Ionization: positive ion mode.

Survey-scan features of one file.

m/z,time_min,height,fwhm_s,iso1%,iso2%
558.186,6.22,2.8e1,6,-,-
172.003,6.22,1.0e1,6,-,-
112.020,6.23,3.2e1,44,-,-
139.997,6.23,1.0e1,5,-,-
186.963,6.26,2.9e1,4,-,-
100.515,6.26,1.4e1,3,-,-
527.162,6.27,2.0e1,3,-,-
110.021,6.27,2.0e1,17,-,-
331.094,6.28,4.2e1,4,-,-
179.148,6.29,5.9e1,4,-,-
111.023,6.29,5.5e1,62,-,-
481.327,6.30,5.6e1,3,-,-
102.094,6.31,2.2e1,5,-,-
201.013,6.31,1.9e1,5,-,-
111.985,6.31,1.4e1,3,-,-
794.327,6.31,8.1e0,6,-,-
463.313,6.32,1.5e1,4,-,-
155.004,6.33,3.1e1,13,-,-
100.511,6.33,1.9e1,10,-,-
433.137,6.33,1.2e1,4,-,-
457.125,6.33,3.7e1,4,-,-
896.264,6.33,7.9e0,6,-,-
112.965,6.35,9.1e0,5,-,-
478.154,6.36,3.5e1,6,46,-
115.969,6.36,1.8e1,6,-,-
169.981,6.36,1.5e1,14,-,-
547.296,6.38,5.1e1,5,-,-
810.283,6.38,4.4e1,4,-,-
556.170,6.38,5.0e1,4,-,-
281.237,6.38,2.8e1,5,-,-
1579.471,6.38,2.5e1,3,-,-
858.287,6.38,2.3e1,3,-,-
418.082,6.38,1.9e1,4,-,-
102.096,6.39,2.5e1,23,-,-
417.094,6.39,2.1e1,3,-,-
555.158,6.39,1.4e1,3,-,-
102.019,6.39,8.0e0,8,-,-
102.094,6.40,2.7e1,6,-,-
159.124,6.43,1.2e1,4,-,-
115.965,6.46,1.3e1,5,-,-
182.991,6.47,2.7e1,6,-,-
100.515,6.49,1.4e1,4,-,-
145.931,6.51,1.0e1,4,-,-
100.509,6.54,1.2e1,5,-,-
111.023,6.55,5.9e1,10,-,-
130.974,6.59,3.6e1,3,-,-
549.310,6.60,5.0e1,5,-,-
567.334,6.60,2.9e1,3,-,-
1009.304,6.60,8.1e0,4,-,-
155.006,6.60,3.3e1,5,-,-
186.965,6.61,3.0e1,8,-,-
341.148,6.63,1.0e1,3,-,-
100.514,6.64,1.6e1,7,-,-
102.020,6.64,8.5e0,4,-,-
169.988,6.66,1.6e1,9,-,-
201.013,6.67,2.4e1,9,-,-
115.967,6.67,2.0e1,8,-,-
182.989,6.68,3.2e1,3,-,-
130.972,6.69,4.1e1,27,-,-
185.995,6.69,1.8e1,4,-,-
142.963,6.69,1.2e1,4,-,-
139.994,6.72,1.1e1,6,-,-
803.246,6.73,1.8e1,4,-,-
159.131,6.73,8.4e0,5,-,-
102.097,6.76,2.7e1,16,-,-
100.515,6.77,1.4e1,4,-,-
114.975,6.78,8.1e0,5,-,-
675.232,6.79,9.1e0,6,-,-
791.226,6.80,1.8e1,5,-,-
169.984,6.80,1.3e1,4,-,-
100.511,6.83,1.6e1,10,-,-
201.011,6.84,2.6e1,4,-,-
149.957,6.84,9.1e0,4,-,-
128.957,6.87,4.4e1,20,-,-
143.967,6.88,1.0e1,5,-,-
112.965,6.89,1.0e1,8,-,-
110.022,6.91,2.2e1,15,-,-
155.003,6.93,4.1e1,5,-,-
847.259,6.94,1.5e1,4,-,-
169.981,6.94,1.3e1,10,-,-
182.994,6.95,2.7e1,11,-,-
599.316,6.96,5.8e1,4,-,-
112.018,6.97,2.2e1,4,-,-
840.270,6.97,1.1e1,4,-,-
100.515,6.98,1.6e1,8,-,-
558.183,6.99,1.5e1,3,-,-
809.220,6.99,1.2e1,6,-,-
102.093,7.00,2.3e1,3,-,-
112.021,7.01,3.3e1,20,-,-
186.967,7.02,2.7e1,4,-,-
557.158,7.02,2.2e1,4,-,-
155.008,7.03,3.0e1,6,-,-
601.325,7.03,1.7e1,6,-,-
111.990,7.03,1.1e1,5,-,-
107.074,7.03,8.1e0,2,-,-
426.051,7.04,9.1e0,3,-,-
430.015,7.06,1.9e1,3,-,-
111.526,7.07,1.0e1,8,-,-
114.976,7.08,1.0e1,6,-,-
130.970,7.09,2.7e1,3,-,-
128.958,7.09,3.9e1,12,-,-
201.016,7.09,3.1e1,11,-,-
110.023,7.09,2.1e1,9,-,-
839.277,7.09,1.2e1,5,-,-
113.968,7.10,5.1e1,7,-,-
100.511,7.10,1.2e1,12,-,-
646.307,7.10,9.1e0,4,-,-
346.268,7.12,5.8e1,5,-,-
367.193,7.12,5.1e1,3,-,-
604.430,7.12,1.3e1,3,-,-
213.156,7.13,5.4e1,4,-,-
681.419,7.13,5.3e1,3,-,-
360.279,7.13,5.0e1,8,-,-
307.094,7.13,4.7e1,9,-,-
716.395,7.13,4.2e1,3,-,-
159.123,7.13,4.0e1,4,-,-
107.087,7.13,1.7e1,6,-,-
720.382,7.13,1.6e1,2,-,-
679.449,7.14,5.1e1,5,-,-
374.299,7.14,4.9e1,7,-,-
133.104,7.14,2.5e1,5,-,-
585.437,7.14,2.4e1,3,-,-
102.096,7.14,2.3e1,8,-,-
1094.506,7.14,1.6e1,3,-,-
387.159,7.15,2.7e1,5,-,-
328.266,7.15,1.4e1,4,-,-
764.296,7.15,1.1e1,4,-,-
308.102,7.15,1.0e1,6,-,-
130.974,7.15,3.1e1,5,-,-
557.186,7.16,3.1e1,3,-,-
130.970,7.19,3.3e1,5,-,-
133.108,7.19,1.6e1,3,-,-
185.987,7.19,1.2e1,3,-,-
661.294,7.20,3.5e1,3,-,-
557.179,7.21,1.8e1,3,-,-
360.286,7.22,4.6e1,5,-,-
100.516,7.22,1.2e1,7,-,-
111.990,7.25,2.2e1,11,-,-
102.094,7.26,1.8e1,12,-,-
111.522,7.26,1.1e1,11,-,-
100.512,7.27,1.8e1,19,-,-
142.970,7.27,9.1e0,4,-,-
115.968,7.28,2.1e1,9,-,-
130.973,7.29,3.8e1,13,-,-
102.097,7.29,2.5e1,29,-,-
140.000,7.29,1.4e1,4,-,-
1461.325,7.29,1.3e1,7,-,-
155.006,7.30,3.2e1,11,-,-
112.020,7.31,3.6e1,19,-,-
182.988,7.31,3.2e1,6,-,-
117.960,7.31,1.3e1,5,-,-
128.958,7.32,4.7e1,20,-,-
115.972,7.32,2.0e1,10,-,-
111.529,7.32,9.1e0,8,-,-
130.971,7.33,4.3e1,24,-,-
110.023,7.34,2.2e1,21,-,-
114.976,7.34,8.7e0,9,-,-
111.988,7.36,2.2e1,4,-,-
185.991,7.37,1.5e1,8,-,-
432.117,7.39,1.8e1,2,-,-
142.965,7.40,1.2e1,5,-,-
158.007,7.41,1.2e1,4,-,-
111.522,7.42,1.1e1,7,-,-
115.965,7.43,1.3e1,6,-,-
186.958,7.48,2.1e1,7,-,-
169.988,7.48,1.6e1,6,-,-
123.119,7.48,1.1e1,4,-,-
510.208,7.48,2.6e1,3,-,-
401.195,7.48,1.0e1,5,-,-
238.072,7.49,3.6e1,5,-,-
285.070,7.49,2.2e1,4,-,-
143.967,7.50,1.3e1,3,-,-
712.423,7.54,5.8e1,5,70,-
1097.566,7.54,5.4e1,4,-,-
607.469,7.54,4.4e1,3,-,-
625.481,7.54,4.1e1,3,38,-
171.106,7.54,2.7e1,5,-,-
1045.677,7.54,2.3e1,3,-,-
490.362,7.54,1.9e1,4,-,-
111.089,7.54,1.2e1,4,-,-
489.374,7.55,5.4e1,2,-,-
369.215,7.55,4.5e1,5,-,-
376.317,7.55,4.2e1,4,-,-
167.149,7.55,3.5e1,11,-,-
1099.575,7.55,2.2e1,3,-,-
710.412,7.55,1.8e1,4,-,-
107.089,7.55,1.7e1,4,-,-
125.101,7.55,1.6e1,4,-,-
363.298,7.55,1.5e1,4,-,-
597.318,7.55,1.5e1,4,-,-
267.078,7.56,3.8e1,7,-,-
723.421,7.56,2.6e1,3,-,-
614.308,7.56,1.4e1,6,-,-
165.132,7.57,5.7e1,5,-,-
613.321,7.57,3.9e1,4,-,-
721.422,7.57,2.5e1,3,-,-
112.019,7.58,1.5e1,3,-,-
325.113,7.59,1.1e1,4,-,-
389.177,7.59,3.4e1,7,-,-
323.091,7.59,2.9e1,6,-,-
324.098,7.59,2.0e1,4,-,-
722.420,7.59,8.7e0,3,-,-
269.186,7.60,1.2e1,3,-,-
182.991,7.61,1.7e1,3,-,-
115.971,7.61,1.4e1,4,-,-
387.185,7.63,5.5e1,5,-,-
112.022,7.63,2.0e1,3,-,-
683.482,7.64,1.9e1,2,-,-
496.223,7.64,1.8e1,4,-,-
981.477,7.64,1.6e1,3,-,-
779.322,7.64,1.2e1,2,-,-
133.106,7.64,4.6e1,8,-,-
602.346,7.64,3.6e1,3,-,-
280.096,7.64,2.5e1,4,-,-
107.085,7.64,2.0e1,4,-,-
135.123,7.65,5.6e1,5,-,-
603.341,7.65,3.7e1,4,27,-
121.108,7.65,3.3e1,4,-,-
159.124,7.65,3.2e1,3,-,-
270.104,7.65,2.0e1,4,-,-
277.095,7.65,1.5e1,3,-,-
115.081,7.65,1.1e1,6,-,-
137.138,7.66,5.3e1,5,-,-
119.091,7.66,4.2e1,6,-,-
105.075,7.66,2.7e1,5,-,-
165.140,7.66,1.8e1,4,-,-
386.178,7.66,1.7e1,4,-,-
109.104,7.66,1.2e1,4,-,-
111.087,7.68,8.1e0,4,-,-
453.281,7.70,1.3e1,5,-,-
566.325,7.71,1.0e1,4,-,-
182.990,7.72,2.0e1,4,-,-
184.990,7.73,1.3e1,5,-,-
185.997,7.73,1.3e1,4,-,-
111.522,7.75,1.3e1,3,-,-
159.976,7.75,1.2e1,4,-,-
241.895,7.75,1.2e1,6,-,-
139.996,7.81,1.6e1,7,-,-
111.989,7.83,2.0e1,13,-,-
182.991,7.84,3.1e1,4,-,-
115.972,7.86,1.3e1,3,-,-
158.009,7.86,1.0e1,6,-,-
680.288,7.87,2.6e1,4,-,-
531.306,7.88,5.9e1,7,-,-
602.373,7.88,2.7e1,4,-,-
182.986,7.88,2.4e1,4,-,-
186.966,7.89,3.5e1,13,-,-
568.329,7.90,4.7e1,5,-,-
551.320,7.90,3.5e1,7,-,-
505.286,7.90,3.2e1,5,-,-
547.298,7.90,2.8e1,3,-,-
513.294,7.90,2.4e1,5,-,-
114.977,7.90,1.5e1,4,-,-
487.299,7.91,1.2e1,6,-,-
130.971,7.91,3.5e1,4,-,-
155.001,7.92,3.3e1,5,-,-
145.943,7.92,1.8e1,4,-,-
738.191,7.93,1.2e1,7,-,-
636.232,7.94,2.4e1,4,-,-
682.287,7.95,1.6e1,3,-,-
273.221,7.95,1.3e1,3,-,-
602.364,7.96,1.8e1,3,-,-
159.971,7.96,9.6e0,5,-,-
186.958,7.97,2.7e1,3,-,-
505.295,7.98,2.1e1,6,-,-
169.982,7.99,1.6e1,7,-,-
532.323,7.99,1.0e1,4,-,-
130.972,8.00,4.1e1,10,-,-
155.006,8.00,3.5e1,6,-,-
557.175,8.00,2.9e1,6,-,-
485.292,8.01,1.4e1,4,-,-
680.270,8.01,1.3e1,4,-,-
112.521,8.01,8.8e0,13,-,-
583.320,8.01,8.1e0,4,-,-
111.984,8.02,2.5e1,3,-,-
558.189,8.02,8.2e0,5,-,-
636.232,8.02,1.9e1,4,-,-
185.994,8.03,1.5e1,4,-,-
201.015,8.06,2.8e1,5,-,-
182.988,8.06,2.8e1,5,-,-
112.960,8.08,1.5e1,5,-,-
155.005,8.09,3.0e1,6,-,-
149.033,8.09,2.1e1,4,-,-
112.020,8.10,4.8e1,33,-,-
128.958,8.12,5.4e1,27,-,-
111.522,8.13,1.4e1,9,-,-
111.985,8.14,1.9e1,4,-,-
117.964,8.17,1.1e1,4,-,-
102.097,8.18,2.5e1,6,-,-
165.984,8.19,9.1e0,4,-,-
112.969,8.20,9.6e0,5,-,-
182.995,8.22,2.6e1,3,-,-
241.894,8.22,1.7e1,6,-,-
138.989,8.22,8.1e0,4,-,-
155.008,8.23,2.7e1,4,-,-
115.969,8.23,2.0e1,7,-,-
159.976,8.27,1.3e1,6,-,-
337.300,8.27,7.8e0,9,-,-
128.957,8.28,4.2e1,6,-,-
142.967,8.30,1.4e1,6,-,-
139.993,8.30,2.3e1,5,-,-
140.997,8.31,9.1e0,5,-,-
184.994,8.35,1.1e1,7,-,-
184.987,8.35,1.1e1,8,-,-
258.897,8.37,1.0e1,3,-,-
186.963,8.38,3.3e1,5,-,-
112.521,8.38,9.1e0,4,-,-
115.971,8.39,1.7e1,6,-,-
548.299,8.39,8.1e0,3,-,-
182.992,8.41,2.9e1,4,-,-
303.896,8.41,9.1e0,5,-,-
139.988,8.42,2.1e1,3,-,-
128.955,8.46,4.2e1,14,-,-
185.992,8.47,1.7e1,8,-,-
115.964,8.49,1.6e1,7,-,-
143.973,8.49,9.4e0,5,-,-
184.994,8.50,1.5e1,4,-,-
102.030,8.50,8.1e0,5,-,-
130.972,8.51,3.7e1,15,-,-
186.967,8.51,3.4e1,10,-,-
112.960,8.52,1.7e1,5,-,-
159.974,8.52,1.0e1,4,-,-
241.895,8.52,1.7e1,5,-,-
158.007,8.53,1.1e1,6,-,-
155.005,8.54,3.4e1,14,-,-
182.987,8.54,3.3e1,11,-,-
100.512,8.54,2.2e1,39,-,-
110.024,8.55,3.5e1,22,-,-
149.964,8.57,9.1e0,6,-,-
102.096,8.58,2.2e1,8,-,-
497.325,8.58,1.5e1,5,-,-
265.121,8.61,2.2e1,4,-,-
111.525,8.62,1.5e1,22,-,-
115.974,8.63,1.6e1,5,-,-
144.988,8.63,8.2e0,4,-,-
126.970,8.64,8.0e0,8,-,-
112.023,8.65,4.3e1,5,-,-
139.990,8.65,2.2e1,4,-,-
111.520,8.67,1.0e1,3,-,-
130.974,8.68,4.1e1,10,-,-
186.963,8.68,2.8e1,7,-,-
115.971,8.70,1.5e1,6,-,-
113.018,8.70,1.0e1,6,-,-
117.964,8.72,9.1e0,12,-,-
112.523,8.72,8.1e0,6,-,-
112.963,8.74,1.5e1,7,-,-
112.020,8.74,4.7e1,42,-,-
169.980,8.74,1.5e1,6,-,-
128.957,8.75,4.7e1,18,-,-
142.970,8.76,1.3e1,5,-,-
182.992,8.77,2.9e1,14,-,-
102.096,8.79,2.2e1,14,-,-
143.960,8.80,1.2e1,6,-,-
139.990,8.81,2.1e1,4,-,-
111.524,8.81,1.9e1,5,-,-
115.971,8.82,2.1e1,23,-,-
158.013,8.82,9.9e0,5,-,-
130.972,8.83,4.7e1,21,-,-
111.985,8.83,2.4e1,9,-,-
139.993,8.88,2.6e1,7,-,-
169.988,8.88,1.3e1,10,-,-
303.896,8.88,9.8e0,4,-,-
113.022,8.89,8.1e0,8,-,-
114.977,8.90,1.0e1,8,-,-
112.965,8.90,1.3e1,12,-,-
291.210,8.90,1.0e1,4,-,-
128.958,8.94,4.8e1,26,-,-
111.989,8.94,2.0e1,14,-,-
140.999,8.94,1.2e1,4,-,-
369.184,9.01,2.0e1,6,-,-
366.045,9.01,1.2e1,4,-,-
790.399,9.01,4.6e1,3,-,-
419.240,9.01,3.8e1,4,-,-
281.111,9.01,2.8e1,5,-,-
185.991,9.01,1.3e1,6,-,-
169.980,9.01,1.2e1,8,-,-
119.056,9.01,9.1e0,3,-,-
186.968,9.02,3.5e1,8,-,-
425.144,9.02,2.3e1,5,-,-
488.270,9.02,2.0e1,4,-,-
121.069,9.03,5.9e1,9,-,-
267.132,9.03,5.2e1,18,20,-
489.127,9.03,1.4e1,4,-,-
144.981,9.03,1.0e1,6,-,-
366.055,9.04,1.9e1,7,-,-
826.274,9.04,1.4e1,4,-,-
141.002,9.04,9.1e0,4,-,-
433.245,9.06,5.1e1,4,-,-
486.117,9.06,3.0e1,3,-,-
111.522,9.06,1.7e1,16,-,-
112.525,9.06,1.1e1,8,-,-
101.073,9.06,8.1e0,3,-,-
433.256,9.07,4.4e1,4,-,-
129.056,9.07,8.1e0,7,-,-
100.515,9.09,1.9e1,5,-,-
109.026,9.10,8.1e0,3,-,-
475.263,9.11,1.7e1,5,-,-
101.077,9.11,9.1e0,5,-,-
147.072,9.12,1.0e1,9,-,-
100.016,9.14,9.1e0,7,-,-
